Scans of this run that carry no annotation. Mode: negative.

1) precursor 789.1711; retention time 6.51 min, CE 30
116.9291 100
255.2350 70
281.2485 69
640.9968 64
585.1308 58
253.2171 44
485.1035 42
445.0817 38
283.2612 35
208.2025 33
375.7630 33
505.1038 32
425.0805 30

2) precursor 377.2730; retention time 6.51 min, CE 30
226.3252 100
119.7919 100
79.9320 92

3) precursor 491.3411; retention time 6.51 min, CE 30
433.2639 100
434.2658 16

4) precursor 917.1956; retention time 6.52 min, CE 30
116.9288 100
611.1085 50
571.0939 45
591.1024 42
631.1086 32
691.1404 32
612.1122 29
592.1081 28
632.1161 27
671.1281 27
103.0403 25
692.1397 23
572.1019 23
551.0892 20
487.0580 19
465.0526 19
652.1260 19
672.1359 18

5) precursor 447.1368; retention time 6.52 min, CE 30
269.0341 100
270.0341 8
401.1348 5
357.9881 5

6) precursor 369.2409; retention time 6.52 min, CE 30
168.9891 100
323.3334 67
323.1543 66
188.9494 47
77.9060 45
91.0233 42
139.9623 40
100.1380 38

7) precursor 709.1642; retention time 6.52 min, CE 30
424.3550 100
388.9683 95
443.0876 84
583.2987 77
463.0945 76
541.2524 75
523.1155 75
663.5052 69
274.8806 53
651.3436 51
423.0809 50
403.0752 48
406.3436 48
390.9645 47
383.0692 39
389.9696 38
483.1007 35
363.0616 34

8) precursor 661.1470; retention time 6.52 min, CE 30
511.1693 100
587.4335 40
529.1824 26
175.0402 25
152.9983 20
172.9395 15
521.1793 15
201.1261 15
452.0869 15
175.0694 14

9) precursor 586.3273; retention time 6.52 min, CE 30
61.9885 100
419.0503 61
461.0981 23
148.8965 6
410.8436 6
197.2077 6
159.0860 6

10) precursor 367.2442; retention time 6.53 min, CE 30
307.3021 100
283.1000 88
349.3133 87
231.0666 83
176.0184 81
298.1218 72

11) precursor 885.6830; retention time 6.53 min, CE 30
825.5251 100
826.5396 59
333.2774 43
535.2341 38
476.2239 35
853.5196 32
487.2548 31
581.3127 29
303.2331 25
547.2428 25
340.2484 20

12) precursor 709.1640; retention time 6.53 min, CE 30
424.3565 100
541.2535 54
388.9645 41
583.3041 41
406.3462 38
651.3448 38
443.0903 31
482.3789 31
194.1541 30
103.1077 29
164.8563 28
523.1098 28
116.9291 27
256.9607 26

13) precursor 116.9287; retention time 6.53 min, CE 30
116.9288 100
99.9260 2

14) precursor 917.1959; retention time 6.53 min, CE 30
116.9287 100
611.1140 52
592.1071 42
551.0925 41
103.0404 41
591.1064 37
631.1180 33
612.1146 31
426.0470 29
425.0419 29
445.0429 28
527.0667 28
571.0966 27
691.1362 27
692.1440 25
559.4763 25
651.1225 24
556.1905 24

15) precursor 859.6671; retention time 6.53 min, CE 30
799.6657 100
798.6602 79
168.0433 46
307.2648 23
283.2653 12
308.2670 12
800.6591 12
309.2796 5
169.0470 5
284.2676 5
255.2326 4
798.4756 3
116.9285 3
228.1725 3
280.2390 3
142.1362 2
279.2334 2
103.9903 2

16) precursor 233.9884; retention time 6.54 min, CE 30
233.9885 100
213.1056 1
198.0119 1
80.0563 1

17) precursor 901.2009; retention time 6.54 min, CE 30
575.1080 100
615.1199 92
595.1140 92
555.1027 91
515.0878 72
535.0959 66
675.1394 61
635.1272 54
495.0815 47
655.1359 44
695.1419 39
475.0746 29
116.9290 19
455.0685 17
435.0642 14
596.1198 13
616.1240 11
576.1097 11

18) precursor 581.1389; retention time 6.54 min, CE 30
66.9523 100
77.7315 94

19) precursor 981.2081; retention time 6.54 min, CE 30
635.1088 100
656.1207 89
655.1175 88
676.1298 80
616.1098 77
116.9295 73
509.0647 71
636.1165 64
675.1309 63
615.1064 61
736.1577 61
595.0985 60
696.1253 59
292.7433 55
469.0535 49
531.0674 46

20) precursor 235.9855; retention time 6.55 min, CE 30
235.9856 100
234.9917 10
236.1040 1
235.9238 1
236.0482 1

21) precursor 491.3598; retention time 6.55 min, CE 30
435.2628 100
434.2653 49
436.2666 8
124.8542 4
63.0743 4

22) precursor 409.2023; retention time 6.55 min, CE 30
391.2347 100
392.2357 11
273.0767 11
340.1337 6
312.1363 4
284.1439 4
272.0939 3

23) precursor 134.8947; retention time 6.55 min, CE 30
134.8949 100
134.8680 3
134.9221 1
134.9396 1
134.0479 1
134.9158 1

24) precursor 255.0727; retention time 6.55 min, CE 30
157.0807 100
202.9704 99
94.8600 88

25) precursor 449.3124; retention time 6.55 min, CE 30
271.0323 100
393.1923 82
394.1968 55
79.9498 37
157.9415 37
69.9616 36

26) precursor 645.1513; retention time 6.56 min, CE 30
627.5212 100
512.1711 72
513.1687 40
399.0818 40
419.0888 24
199.1708 23
511.1699 22
359.0689 17
479.1070 17
379.0766 15
339.0629 14
459.1041 13
439.0975 12
598.5601 11
255.2330 10
116.9285 10
587.1467 9
407.1870 9

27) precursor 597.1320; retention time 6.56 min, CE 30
464.2755 100
108.3842 100
551.3079 94
77.1991 93
63.4562 92
158.7195 91
419.0515 86
66.4248 79

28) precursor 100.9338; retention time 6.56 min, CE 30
100.9338 100
73.0296 2
59.0139 1

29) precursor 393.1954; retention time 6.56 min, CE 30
393.1960 100
335.1160 1
235.0006 1

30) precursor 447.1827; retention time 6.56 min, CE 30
269.0339 100
393.1950 54
269.0668 9
270.0357 8
116.9773 6
67.0556 5

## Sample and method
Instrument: Thermo Orbitrap Exploris 120
Preparation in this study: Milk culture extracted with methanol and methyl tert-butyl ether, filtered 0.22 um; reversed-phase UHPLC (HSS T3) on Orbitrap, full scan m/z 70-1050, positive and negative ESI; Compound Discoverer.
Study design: Psychrophilic and thermophilic bacterial isolates from raw cow milk were re-inoculated into sterilized milk to profile their metabolites. The study asks how the two groups differ in metabolic signatures relevant to milk spoilage and safety. Each isolate has one run per ion mode.
Group: thermophile
Strain: isolate ER1
Treatment: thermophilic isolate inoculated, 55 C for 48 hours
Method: negative ion mode
Material: sterilized milk culture
Study: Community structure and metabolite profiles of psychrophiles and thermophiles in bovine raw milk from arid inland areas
